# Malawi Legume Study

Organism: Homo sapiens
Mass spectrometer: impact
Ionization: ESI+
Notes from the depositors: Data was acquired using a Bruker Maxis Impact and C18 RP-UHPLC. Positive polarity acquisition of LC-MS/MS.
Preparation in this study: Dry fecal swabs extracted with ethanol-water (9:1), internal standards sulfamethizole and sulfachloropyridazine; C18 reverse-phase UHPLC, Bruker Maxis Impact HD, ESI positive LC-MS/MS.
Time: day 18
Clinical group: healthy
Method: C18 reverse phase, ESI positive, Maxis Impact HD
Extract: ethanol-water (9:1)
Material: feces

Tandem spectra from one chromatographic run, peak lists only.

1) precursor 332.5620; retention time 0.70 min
strong (>30%): 97.0300 123.0545 136.0625 149.0609
medium (5-30%): 89.1098 90.0578 124.0579 127.1508 130.8905 150.0630 151.0548 183.1096 189.0363 194.9366 196.1510 197.1275 201.0045 202.0749 211.1045 215.1429 221.0687 232.0982 235.0073 239.2334 243.1505 250.1233 261.0159 273.0925 284.0036 286.0520 290.0009 305.0765 314.1662 329.1992 331.0311

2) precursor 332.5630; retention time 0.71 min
strong (>30%): 123.0555 136.0628 149.0606
medium (5-30%): 75.0428 97.0281 134.8987 137.0603 162.0799 170.0668 174.9989 203.0792 221.0916 232.0845 235.0432 245.0179 267.0558 268.9505 269.1151 270.1529 274.2204 286.0558 294.0543 304.1860 308.9935 313.0759 314.1787 330.0640
weak (<5%): 188.9594 270.9977

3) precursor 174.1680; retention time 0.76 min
strong (>30%): 156.1384 174.1683
medium (5-30%): 75.1006 85.0646 122.0202 149.9990 156.1057 157.1440 158.1431
weak (<5%): 148.0394 149.9417 154.0752 154.9989 158.0729 170.9635

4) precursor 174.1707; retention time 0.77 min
strong (>30%): 156.1381
medium (5-30%): 102.0902 129.0224 132.0042 147.1585 149.9473 150.0120 157.1425 174.1701
weak (<5%): 118.9587 132.8937 148.0501

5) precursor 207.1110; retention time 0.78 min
strong (>30%): 105.0344 162.0559 207.1129
medium (5-30%): 74.9323 125.0798 132.0317 136.9185 146.0304 146.0603 146.9957 149.0181 164.0879 167.0414 169.1072 184.9677 189.0329 190.0507 191.0883 199.9899

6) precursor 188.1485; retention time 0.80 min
strong (>30%): 86.0968 128.1072 145.1335
medium (5-30%): 146.1373 169.1343 188.1467
weak (<5%): 114.0861 131.1182

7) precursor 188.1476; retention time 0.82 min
strong (>30%): 86.0967 128.1068 145.1339
medium (5-30%): 87.0992 129.1108 169.1334 188.1468
weak (<5%): 146.1379

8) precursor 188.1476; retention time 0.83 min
strong (>30%): 86.0970 128.1075 145.1344
medium (5-30%): 129.1094 146.1352 170.0628 188.1475
weak (<5%): 181.9486

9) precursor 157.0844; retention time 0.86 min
strong (>30%): 106.9907 157.0833
medium (5-30%): 92.9427 97.0103 107.9989 111.0586 114.9749 115.9543 124.9850 125.0038 133.9803 135.9443 140.9820 152.9993 154.0618
weak (<5%): 90.9464

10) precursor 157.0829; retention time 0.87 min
strong (>30%): 125.0023 157.0852
medium (5-30%): 84.0519 86.0946 106.9912 109.9975 116.9744 126.0251 129.9680 133.9813 139.0443 142.9846 143.0187 146.9583 152.9912
weak (<5%): 74.9259 98.9821 114.9686 128.9533

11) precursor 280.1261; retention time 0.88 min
strong (>30%): 104.0547 133.0295 150.0584
medium (5-30%): 99.0731 102.0519 116.0674 119.0507 120.0789 122.0593 124.0250 127.1117 133.0899 139.0859 151.0632 152.0585 165.1279 172.0011 172.0804 178.9517 182.0629 193.0727 200.0768 205.0193 217.0093 223.0996 239.0311 240.9465 246.0758 247.0868 247.9831 254.0506 255.0014 259.0543 261.0865 263.1037 274.1529

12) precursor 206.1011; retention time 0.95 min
strong (>30%): 188.0717
medium (5-30%): 118.0630 132.0816 144.0799 146.0625
weak (<5%): 159.0948 170.0584
